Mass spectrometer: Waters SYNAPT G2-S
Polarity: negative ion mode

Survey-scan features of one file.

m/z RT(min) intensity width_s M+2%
313.155 7.99 1.0e3 6 -
285.127 7.99 5.2e2 21 -
503.334 8.00 3.3e3 5 -
149.061 8.00 2.2e3 6 -
180.973 8.00 1.6e3 22 -
677.212 8.00 1.6e3 4 -
528.107 8.00 1.5e3 3 -
445.184 8.00 1.3e3 9 -
550.218 8.00 7.3e2 8 -
451.269 8.02 4.2e3 4 -
609.225 8.02 2.9e3 6 -
463.221 8.02 9.9e2 7 -
389.268 8.02 5.8e2 6 -
509.255 8.02 5.1e2 9 -
224.061 8.02 4.9e2 35 -
224.938 8.02 3.9e2 15 -
523.280 8.04 2.4e3 5 -
252.090 8.04 2.1e3 6 -
525.281 8.04 1.5e3 6 -
623.340 8.04 6.8e2 4 -
634.272 8.04 6.5e2 19 -
253.143 8.04 5.2e2 10 -
508.145 8.06 3.4e3 5 -
473.326 8.06 2.9e3 4 -
213.149 8.06 1.6e3 4 -
469.294 8.06 1.2e3 7 -
185.118 8.06 1.0e3 5 -
351.180 8.06 7.6e2 7 -
521.268 8.06 6.8e2 7 -
344.140 8.06 6.6e2 6 -
537.282 8.06 6.5e2 5 -
520.766 8.06 5.2e2 14 -
425.133 8.06 5.2e2 6 -
211.134 8.06 4.4e2 5 -
341.150 8.08 3.2e3 7 11
295.154 8.08 2.1e3 4 -
332.135 8.08 1.8e3 80 -
263.131 8.08 6.5e2 7 -
508.307 8.08 5.0e2 7 -
267.077 8.08 4.0e2 6 -
